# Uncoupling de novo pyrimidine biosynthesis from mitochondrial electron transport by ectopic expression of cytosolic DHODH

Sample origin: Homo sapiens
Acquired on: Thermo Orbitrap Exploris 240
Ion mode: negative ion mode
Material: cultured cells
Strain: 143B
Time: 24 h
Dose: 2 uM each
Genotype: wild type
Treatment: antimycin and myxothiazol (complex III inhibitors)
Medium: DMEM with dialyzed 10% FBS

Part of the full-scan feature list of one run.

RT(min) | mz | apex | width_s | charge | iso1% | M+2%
18.10 | 61.000 | 6.7e5 | 6 | - | - | -
18.10 | 60.986 | 5.4e5 | 12 | - | - | -
18.10 | 222.915 | 2.1e5 | 4 | - | - | -
18.15 | 312.011 | 1.7e5 | 11 | - | - | -
18.17 | 206.047 | 2.6e5 | 16 | - | - | -
18.18 | 116.928 | 2.0e6 | 5 | - | - | -
18.18 | 228.932 | 1.5e6 | 4 | - | - | -
18.18 | 194.906 | 1.0e6 | 4 | - | - | -
18.18 | 334.896 | 8.3e5 | 4 | - | - | -
18.18 | 100.986 | 7.3e5 | 4 | - | - | -
18.18 | 400.867 | 7.2e5 | 5 | - | - | -
18.18 | 268.924 | 6.1e5 | 4 | - | - | -
18.18 | 140.978 | 4.0e5 | 6 | - | - | -
18.18 | 206.950 | 3.8e5 | 6 | - | - | -
18.18 | 244.906 | 2.9e5 | 10 | - | - | -
18.21 | 87.045 | 2.1e5 | 22 | - | - | -
18.26 | 224.166 | 3.0e5 | 28 | - | - | -
18.26 | 222.915 | 1.8e5 | 6 | - | - | -
18.28 | 157.087 | 1.4e5 | 10 | - | - | -
18.29 | 94.981 | 6.4e5 | 41 | - | - | -
18.32 | 257.240 | 2.7e5 | 15 | - | - | -
18.32 | 364.877 | 1.7e5 | 4 | - | - | -
18.36 | 281.249 | 2.9e5 | 44 | - | - | -
18.36 | 157.123 | 2.3e5 | 32 | - | - | -
18.36 | 237.134 | 1.8e5 | 18 | - | - | -
18.36 | 169.098 | 1.5e5 | 11 | - | - | -
18.39 | 140.978 | 2.8e5 | 11 | - | - | -
18.39 | 312.011 | 1.8e5 | 11 | - | - | -
18.39 | 61.010 | 1.4e5 | 10 | - | - | -
18.42 | 61.988 | 1.7e6 | 80 | - | - | -
18.42 | 241.217 | 2.6e5 | 28 | - | - | -
18.42 | 204.913 | 2.1e5 | 26 | - | - | -
18.47 | 222.915 | 2.0e5 | 20 | - | - | -
18.47 | 312.914 | 1.8e5 | 7 | - | - | -
18.48 | 206.950 | 2.3e5 | 15 | - | - | -
18.50 | 226.861 | 4.9e5 | 18 | - | - | -
18.50 | 196.938 | 4.9e5 | 8 | - | - | -
18.53 | 224.165 | 2.8e5 | 16 | - | - | -
18.53 | 146.966 | 1.8e5 | 17 | - | - | -
18.53 | 131.071 | 1.7e5 | 5 | - | - | -
18.55 | 166.994 | 1.8e5 | 14 | - | - | -
18.55 | 206.047 | 1.7e5 | 9 | - | - | -
18.56 | 297.243 | 2.2e5 | 32 | - | - | -
18.58 | 85.029 | 2.0e5 | 18 | - | - | -
18.58 | 221.155 | 1.5e5 | 9 | - | - | -
18.59 | 224.916 | 2.3e5 | 15 | - | - | -
18.59 | 255.237 | 2.2e5 | 11 | - | - | -
18.61 | 199.000 | 2.2e5 | 8 | - | - | -
18.63 | 196.939 | 4.6e5 | 14 | - | - | -
18.63 | 128.997 | 1.6e5 | 23 | - | - | -
18.69 | 75.009 | 4.7e5 | 46 | - | - | -
18.74 | 122.968 | 3.7e5 | 26 | - | - | -
18.77 | 257.240 | 2.0e5 | 18 | - | - | -
18.77 | 80.012 | 1.6e5 | 10 | - | - | -
18.79 | 74.025 | 1.9e5 | 30 | - | - | -
18.79 | 169.098 | 1.4e5 | 21 | - | - | -
18.80 | 310.877 | 2.1e5 | 8 | - | - | -
18.85 | 377.982 | 1.5e5 | 8 | - | - | -
18.87 | 440.860 | 1.6e5 | 12 | - | - | -
18.88 | 350.869 | 2.0e5 | 14 | - | - | -
18.88 | 199.000 | 1.6e5 | 12 | - | - | -
18.90 | 290.029 | 1.7e5 | 7 | - | - | -
18.92 | 146.966 | 2.7e5 | 44 | - | - | -
18.92 | 312.011 | 2.4e5 | 35 | - | - | -
18.95 | 98.967 | 2.1e5 | 44 | - | - | -
18.95 | 143.108 | 1.4e5 | 5 | - | - | -
18.97 | 61.000 | 6.8e5 | 7 | - | - | -
18.98 | 115.040 | 2.4e5 | 70 | - | - | -
18.98 | 165.041 | 1.5e5 | 15 | - | - | -
18.98 | 129.056 | 1.5e5 | 28 | - | - | -
19.00 | 60.981 | 2.2e5 | 13 | - | - | -
19.03 | 258.913 | 1.4e5 | 5 | - | - | -
19.05 | 140.978 | 3.1e5 | 11 | - | - | -
19.05 | 204.913 | 2.7e5 | 17 | - | - | -
19.05 | 84.009 | 2.7e5 | 60 | - | - | -
19.05 | 325.184 | 2.2e5 | 8 | - | - | -
19.05 | 297.243 | 1.5e5 | 16 | - | - | -
19.06 | 237.134 | 1.4e5 | 6 | - | - | -
19.08 | 61.000 | 6.2e5 | 9 | - | - | -
19.10 | 281.249 | 2.0e5 | 17 | - | - | -
19.13 | 162.960 | 6.6e5 | 47 | - | - | -
19.13 | 241.217 | 2.6e5 | 5 | - | - | -
19.14 | 268.924 | 2.5e5 | 45 | - | - | -
19.16 | 257.240 | 2.5e5 | 33 | - | - | -
19.19 | 255.237 | 2.2e5 | 8 | - | - | -
19.19 | 440.860 | 1.9e5 | 9 | - | - | -
19.19 | 311.169 | 1.7e5 | 8 | - | - | -
19.19 | 85.030 | 1.4e5 | 14 | - | - | -
19.21 | 61.000 | 7.3e5 | 6 | - | - | -
19.21 | 244.906 | 2.8e5 | 48 | - | - | -
19.21 | 101.024 | 2.4e5 | 25 | - | - | -
19.23 | 206.950 | 3.2e5 | 6 | - | - | -
19.24 | 128.997 | 2.6e5 | 32 | - | - | -
19.24 | 224.166 | 1.8e5 | 4 | - | - | -
19.24 | 290.029 | 1.6e5 | 7 | - | - | -
19.26 | 80.012 | 1.8e5 | 16 | - | - | -
19.27 | 293.176 | 2.1e5 | 66 | - | - | -
19.27 | 310.878 | 2.0e5 | 7 | - | - | -
19.27 | 87.009 | 1.6e5 | 11 | - | - | -
19.27 | 84.009 | 1.6e5 | 5 | - | - | -
19.29 | 204.913 | 2.4e5 | 23 | - | - | -
19.31 | 312.914 | 2.3e5 | 50 | - | - | -
19.34 | 61.005 | 2.0e5 | 10 | - | - | -
19.34 | 131.071 | 1.5e5 | 20 | - | - | -
19.36 | 61.988 | 1.9e6 | 106 | - | - | -
19.36 | 226.864 | 5.5e5 | 17 | - | - | -
19.39 | 115.076 | 1.3e5 | 12 | - | - | -
19.40 | 184.961 | 2.2e5 | 18 | - | - | -
19.42 | 255.237 | 1.7e5 | 5 | - | - | -
19.42 | 416.841 | 1.7e5 | 18 | - | - | -
19.44 | 237.134 | 1.8e5 | 13 | - | - | -
19.44 | 350.869 | 1.7e5 | 9 | - | - | -
19.47 | 224.916 | 1.3e5 | 6 | - | - | -
19.49 | 206.950 | 2.7e5 | 26 | - | - | -
19.50 | 440.860 | 1.5e5 | 9 | - | - | -
19.52 | 185.118 | 2.2e5 | 20 | - | - | -
19.52 | 199.000 | 1.9e5 | 13 | - | - | -
19.54 | 87.045 | 2.3e5 | 23 | - | - | -
19.54 | 268.924 | 1.8e5 | 23 | - | - | -
19.57 | 169.098 | 1.7e5 | 7 | - | - | -
19.58 | 112.986 | 4.9e5 | 37 | - | - | -
19.60 | 60.986 | 4.3e5 | 10 | - | - | -
19.62 | 205.160 | 1.4e5 | 7 | - | - | -
19.62 | 269.249 | 1.4e5 | 12 | - | - | -
19.68 | 334.896 | 5.2e5 | 41 | - | - | -
19.68 | 117.019 | 2.7e5 | 98 | - | - | -
19.70 | 85.030 | 1.9e5 | 7 | - | - | -
19.71 | 101.061 | 1.6e6 | 342 | - | - | -
19.71 | 89.043 | 1.8e5 | 50 | - | - | -
19.73 | 226.864 | 4.9e5 | 10 | - | - | -
19.73 | 224.916 | 1.6e5 | 5 | - | - | -
19.74 | 297.243 | 2.8e5 | 37 | - | - | -
19.74 | 281.249 | 2.0e5 | 33 | - | - | -
19.76 | 61.000 | 6.1e5 | 9 | - | - | -
19.79 | 140.978 | 2.9e5 | 14 | - | - | -
19.79 | 146.966 | 2.3e5 | 8 | - | - | -
19.79 | 115.040 | 1.5e5 | 5 | - | - | -
19.81 | 253.217 | 2.6e5 | 45 | - | - | -
19.81 | 165.041 | 1.4e5 | 13 | - | - | -
19.84 | 206.047 | 2.8e5 | 18 | - | - | -
19.84 | 205.160 | 1.6e5 | 16 | - | - | -
19.86 | 350.869 | 1.8e5 | 9 | - | - | -
19.88 | 178.903 | 1.0e5 | 11 | - | - | -
19.89 | 61.000 | 7.5e5 | 11 | - | - | -
19.89 | 184.968 | 2.1e5 | 33 | - | - | -
19.89 | 61.001 | 1.8e5 | 4 | - | - | -
19.91 | 269.249 | 1.5e5 | 9 | - | - | -
19.94 | 166.994 | 2.4e5 | 13 | - | - | -
19.94 | 85.030 | 1.5e5 | 8 | - | - | -
19.96 | 325.184 | 2.4e5 | 15 | - | - | -
19.97 | 60.987 | 5.6e5 | 11 | - | - | -
19.97 | 115.040 | 2.0e5 | 9 | - | - | -
19.97 | 61.004 | 1.9e5 | 13 | - | - | -
19.99 | 226.862 | 5.5e5 | 35 | - | - | -
20.01 | 199.000 | 2.1e5 | 23 | - | - | -
20.05 | 226.865 | 4.1e5 | 13 | - | - | -
20.05 | 80.012 | 2.1e5 | 26 | - | - | -
20.07 | 312.914 | 2.5e5 | 50 | - | - | -
20.09 | 60.987 | 7.0e5 | 10 | - | - | -
20.09 | 281.161 | 1.4e5 | 11 | - | - | -
20.10 | 294.904 | 3.6e5 | 46 | - | - | -
20.10 | 257.240 | 2.8e5 | 61 | - | - | -
20.10 | 116.929 | 1.2e5 | 7 | - | - | -
20.12 | 281.249 | 2.6e5 | 19 | - | - | -
20.15 | 60.981 | 2.8e5 | 15 | - | - | -
20.17 | 128.997 | 2.4e5 | 17 | - | - | -
20.17 | 224.165 | 1.7e5 | 11 | - | - | -
20.18 | 182.964 | 6.2e5 | 186 | - | - | -
20.18 | 143.108 | 1.8e5 | 19 | - | - | -
20.18 | 101.024 | 1.7e5 | 4 | - | - | -
20.20 | 157.123 | 3.5e5 | 20 | - | - | -
20.22 | 297.243 | 2.6e5 | 22 | - | - | -
20.23 | 89.043 | 2.2e5 | 25 | - | - | -
20.23 | 98.967 | 2.0e5 | 20 | - | - | -
20.23 | 157.087 | 1.1e5 | 4 | - | - | -
20.25 | 85.030 | 2.1e5 | 13 | - | - | -
20.25 | 311.169 | 1.6e5 | 12 | - | - | -
20.25 | 440.860 | 1.1e5 | 5 | - | - | -
20.27 | 204.913 | 2.4e5 | 42 | - | - | -
20.27 | 185.118 | 1.8e5 | 27 | - | - | -
20.28 | 350.869 | 1.6e5 | 27 | - | - | -
20.28 | 241.217 | 1.5e5 | 5 | - | - | -
20.33 | 60.991 | 6.4e5 | 9 | - | - | -
20.33 | 101.024 | 2.0e5 | 8 | - | - | -
20.36 | 60.999 | 5.8e5 | 10 | - | - | -
20.36 | 253.217 | 1.9e5 | 15 | - | - | -
20.36 | 268.924 | 1.5e5 | 12 | - | - | -
20.41 | 377.982 | 2.2e5 | 22 | - | - | -
20.41 | 205.160 | 1.4e5 | 8 | - | - | -
20.44 | 165.041 | 2.2e5 | 8 | - | - | -
20.46 | 237.124 | 8.4e5 | 215 | - | - | -
20.46 | 188.939 | 4.8e5 | 17 | - | - | -
20.48 | 325.184 | 1.9e5 | 24 | - | - | -
20.49 | 226.864 | 5.2e5 | 14 | - | - | -
20.49 | 128.997 | 2.8e5 | 10 | - | - | -
20.49 | 310.877 | 2.3e5 | 25 | - | - | -
20.49 | 311.169 | 2.1e5 | 11 | - | - | -
20.49 | 169.098 | 1.9e5 | 12 | - | - | -
20.49 | 199.000 | 1.8e5 | 23 | - | - | -
20.51 | 237.134 | 1.7e5 | 10 | - | - | -
20.51 | 166.994 | 1.4e5 | 6 | - | - | -
20.52 | 115.040 | 2.5e5 | 18 | - | - | -
20.56 | 185.155 | 1.4e5 | 9 | - | - | -
20.56 | 143.108 | 1.3e5 | 9 | - | - | -
20.57 | 84.009 | 2.5e5 | 23 | - | - | -
20.59 | 115.076 | 1.5e5 | 28 | - | - | -
20.61 | 89.043 | 1.9e5 | 13 | - | - | -
20.62 | 87.045 | 2.3e5 | 48 | - | - | -
20.65 | 224.166 | 2.1e5 | 19 | - | - | -
20.65 | 157.087 | 1.0e5 | 7 | - | - | -
20.67 | 103.999 | 1.4e5 | 5 | - | - | -
20.70 | 281.249 | 2.5e5 | 6 | - | - | -
20.70 | 128.997 | 2.3e5 | 20 | - | - | -
20.72 | 241.217 | 2.0e5 | 21 | - | - | -
20.72 | 169.098 | 1.7e5 | 14 | - | - | -
20.75 | 205.160 | 2.0e5 | 14 | - | - | -
20.75 | 87.009 | 1.8e5 | 15 | - | - | -
20.78 | 101.061 | 1.6e6 | 155 | - | - | -
20.78 | 60.968 | 2.2e5 | 19 | - | - | -
20.78 | 184.968 | 1.7e5 | 13 | - | - | -
20.80 | 60.999 | 5.8e5 | 5 | - | - | -
20.80 | 400.867 | 4.2e5 | 8 | - | - | -
20.82 | 98.025 | 3.8e5 | 6 | - | - | -
20.82 | 268.924 | 2.9e5 | 26 | - | - | -
20.83 | 257.240 | 2.7e5 | 18 | - | - | -
20.86 | 241.217 | 2.8e5 | 22 | - | - | -
20.88 | 226.863 | 5.0e5 | 12 | - | - | -
20.88 | 101.024 | 1.7e5 | 4 | - | - | -
20.90 | 60.986 | 5.4e5 | 14 | - | - | -
20.91 | 206.047 | 2.5e5 | 72 | - | - | -
20.91 | 98.967 | 1.9e5 | 9 | - | - | -
20.91 | 165.041 | 1.5e5 | 9 | - | - | -
20.93 | 169.098 | 2.2e5 | 18 | - | - | -
20.93 | 87.045 | 1.9e5 | 14 | - | - | -
20.95 | 226.863 | 5.2e5 | 14 | - | - | -
20.95 | 140.978 | 2.7e5 | 117 | - | - | -
20.98 | 377.982 | 1.5e5 | 23 | - | - | -
21.01 | 199.170 | 4.8e5 | 19 | - | - | -
21.01 | 204.913 | 2.6e5 | 34 | - | - | -
21.01 | 205.160 | 2.0e5 | 18 | - | - | -
21.01 | 143.108 | 1.9e5 | 5 | - | - | -
21.01 | 185.118 | 1.8e5 | 7 | - | - | -
21.01 | 311.169 | 1.7e5 | 13 | - | - | -
21.03 | 61.000 | 7.1e5 | 10 | - | - | -
21.03 | 60.981 | 2.3e5 | 49 | - | - | -
21.04 | 281.249 | 1.9e5 | 8 | - | - | -
21.08 | 297.243 | 2.3e5 | 21 | - | - | -
21.08 | 224.916 | 2.2e5 | 5 | - | - | -
21.08 | 350.869 | 2.1e5 | 22 | - | - | -
21.08 | 312.914 | 2.0e5 | 47 | - | - | -
21.08 | 129.056 | 2.0e5 | 13 | - | - | -
21.09 | 184.961 | 3.6e5 | 5 | - | - | -
21.09 | 269.248 | 2.0e5 | 27 | - | - | -
21.09 | 416.841 | 1.4e5 | 10 | - | - | -
21.11 | 80.012 | 2.0e5 | 9 | - | - | -
21.11 | 101.024 | 1.6e5 | 17 | - | - | -
21.16 | 268.924 | 1.7e5 | 11 | - | - | -
21.19 | 115.076 | 1.8e5 | 12 | - | - | -
21.20 | 185.155 | 1.6e5 | 8 | - | - | -
21.24 | 178.903 | 2.7e5 | 42 | - | - | -
21.25 | 255.237 | 1.8e5 | 12 | - | - | -
21.27 | 87.009 | 1.9e5 | 8 | - | - | -
21.29 | 204.913 | 2.3e5 | 23 | - | - | -
21.29 | 184.968 | 1.5e5 | 12 | - | - | -
21.30 | 80.012 | 2.0e5 | 9 | - | - | -
21.32 | 226.863 | 5.2e5 | 31 | - | - | -
21.32 | 89.043 | 2.1e5 | 36 | - | - | -
21.32 | 253.217 | 2.1e5 | 18 | - | - | -
21.37 | 281.249 | 1.9e5 | 19 | - | - | -
21.37 | 87.045 | 1.9e5 | 24 | - | - | -
21.40 | 162.960 | 4.4e5 | 17 | - | - | -
21.42 | 115.040 | 2.1e5 | 15 | - | - | -
21.42 | 129.056 | 1.5e5 | 19 | - | - | -
21.43 | 224.165 | 2.1e5 | 10 | - | - | -
21.43 | 299.026 | 1.6e5 | 8 | - | - | -
21.45 | 235.121 | 2.5e5 | 39 | - | - | -
21.45 | 178.903 | 1.8e5 | 16 | - | - | -
21.45 | 185.118 | 1.6e5 | 36 | - | - | -
21.45 | 285.271 | 1.5e5 | 9 | - | - | -
21.46 | 60.009 | 2.3e5 | 70 | - | - | -
21.46 | 169.098 | 1.9e5 | 20 | - | - | -
21.51 | 60.986 | 6.2e5 | 10 | - | - | -
21.51 | 241.217 | 2.2e5 | 19 | - | - | -
21.53 | 224.916 | 1.3e5 | 14 | - | - | -
21.56 | 297.243 | 2.4e5 | 45 | - | - | -
21.56 | 184.968 | 1.8e5 | 16 | - | - | -
21.56 | 115.076 | 1.6e5 | 6 | - | - | -
21.56 | 310.877 | 1.2e5 | 11 | - | - | -
21.56 | 87.009 | 1.1e5 | 5 | - | - | -
21.58 | 244.906 | 2.6e5 | 11 | - | - | -
21.58 | 165.041 | 1.4e5 | 17 | - | - | -
21.59 | 290.029 | 2.3e5 | 5 | - | - | -
21.63 | 60.987 | 7.7e5 | 6 | - | - | -
21.63 | 61.004 | 1.8e5 | 8 | - | - | -
21.63 | 115.040 | 1.6e5 | 12 | - | - | -
21.64 | 74.025 | 1.3e5 | 8 | - | - | -
21.66 | 224.165 | 1.8e5 | 5 | - | - | -
21.69 | 60.009 | 2.2e5 | 17 | - | - | -
21.71 | 128.997 | 2.2e5 | 46 | - | - | -
21.72 | 269.212 | 4.6e5 | 18 | - | - | -
21.74 | 237.134 | 2.0e5 | 9 | - | - | -
21.74 | 224.916 | 2.0e5 | 8 | - | - | -
21.74 | 87.045 | 1.5e5 | 16 | - | - | -
21.77 | 184.961 | 2.6e5 | 65 | - | - | -
21.82 | 60.987 | 7.5e5 | 4 | - | - | -
21.82 | 178.903 | 2.1e5 | 19 | - | - | -
21.84 | 241.217 | 2.0e5 | 10 | - | - | -
21.85 | 60.990 | 9.1e5 | 8 | - | - | -
21.85 | 268.924 | 1.9e5 | 8 | - | - | -
21.85 | 312.914 | 1.2e5 | 5 | - | - | -
21.87 | 257.240 | 3.2e5 | 29 | - | - | -
21.87 | 84.009 | 3.0e5 | 48 | - | - | -
21.87 | 61.006 | 2.6e5 | 19 | - | - | -
21.87 | 165.041 | 2.1e5 | 16 | - | - | -
21.92 | 290.029 | 2.2e5 | 9 | - | - | -
21.93 | 255.237 | 1.9e5 | 16 | - | - | -
21.93 | 89.043 | 1.6e5 | 12 | - | - | -
21.95 | 312.011 | 2.9e5 | 36 | - | - | -
21.95 | 101.024 | 1.5e5 | 8 | - | - | -
21.97 | 184.968 | 2.1e5 | 34 | - | - | -
21.98 | 185.118 | 1.4e5 | 9 | - | - | -
22.02 | 312.914 | 1.7e5 | 8 | - | - | -
22.03 | 241.217 | 1.4e5 | 8 | - | - | -
22.08 | 169.098 | 1.9e5 | 19 | - | - | -
22.10 | 238.128 | 1.4e5 | 12 | - | - | -
22.11 | 311.168 | 2.0e5 | 5 | - | - | -
22.13 | 199.000 | 2.1e5 | 13 | - | - | -
22.13 | 129.056 | 1.9e5 | 41 | - | - | -
22.16 | 224.916 | 1.7e5 | 12 | - | - | -
22.16 | 178.903 | 1.4e5 | 13 | - | - | -
22.18 | 117.019 | 2.6e5 | 18 | - | - | -
22.19 | 115.040 | 2.6e5 | 27 | - | - | -
22.19 | 244.906 | 2.4e5 | 57 | - | - | -
22.23 | 226.864 | 4.8e5 | 24 | - | - | -
22.23 | 204.913 | 2.5e5 | 23 | - | - | -
22.23 | 294.904 | 1.6e5 | 5 | - | - | -
22.26 | 80.012 | 1.8e5 | 37 | - | - | -
22.26 | 285.271 | 1.5e5 | 11 | - | - | -
22.26 | 199.134 | 1.4e5 | 9 | - | - | -
22.27 | 281.249 | 2.4e5 | 73 | - | - | -
22.29 | 115.076 | 1.4e5 | 18 | - | - | -
22.31 | 115.004 | 1.7e5 | 11 | - | - | -
22.34 | 60.986 | 5.9e5 | 14 | - | - | -
22.34 | 312.011 | 2.4e5 | 13 | - | - | -
22.34 | 98.967 | 2.0e5 | 57 | - | - | -
22.34 | 377.982 | 1.6e5 | 17 | - | - | -
22.35 | 87.045 | 2.3e5 | 31 | - | - | -
22.40 | 226.862 | 5.4e5 | 50 | - | - | -
22.40 | 311.169 | 1.8e5 | 9 | - | - | -
22.42 | 312.914 | 2.2e5 | 18 | - | - | -
22.43 | 241.217 | 1.7e5 | 27 | - | - | -
22.43 | 101.024 | 1.7e5 | 9 | - | - | -
22.47 | 165.041 | 1.7e5 | 30 | - | - | -
22.48 | 98.967 | 1.7e5 | 11 | - | - | -
22.55 | 339.199 | 1.3e5 | 17 | - | - | -
22.56 | 310.878 | 1.7e5 | 11 | - | - | -
22.58 | 400.867 | 2.1e5 | 15 | - | - | -
22.59 | 115.040 | 2.4e5 | 17 | - | - | -
22.59 | 166.994 | 1.7e5 | 6 | - | - | -
22.61 | 167.058 | 1.2e5 | 6 | - | - | -
22.63 | 60.987 | 4.4e5 | 14 | - | - | -
22.63 | 140.978 | 2.4e5 | 8 | - | - | -
22.63 | 115.004 | 1.9e5 | 14 | - | - | -
22.63 | 85.029 | 1.9e5 | 10 | - | - | -
22.63 | 204.913 | 1.9e5 | 6 | - | - | -
22.64 | 163.062 | 3.0e5 | 42 | - | - | -
22.66 | 199.000 | 1.4e5 | 11 | - | - | -
22.67 | 377.982 | 1.6e5 | 16 | - | - | -
22.69 | 257.240 | 2.6e5 | 40 | - | - | -
22.71 | 128.997 | 2.6e5 | 14 | - | - | -
22.71 | 117.019 | 2.4e5 | 16 | - | - | -
22.72 | 241.217 | 1.2e5 | 11 | - | - | -
22.74 | 312.914 | 1.3e5 | 8 | - | - | -
22.77 | 285.271 | 2.0e5 | 8 | - | - | -
22.83 | 94.981 | 6.0e5 | 68 | - | - | -
22.83 | 178.903 | 2.3e5 | 28 | - | - | -
22.85 | 297.244 | 1.8e5 | 8 | - | - | -
22.87 | 60.995 | 7.0e5 | 10 | - | - | -
22.87 | 87.009 | 1.6e5 | 7 | - | - | -
22.88 | 166.054 | 1.6e6 | 111 | - | - | -
22.90 | 238.128 | 1.4e5 | 9 | - | - | -
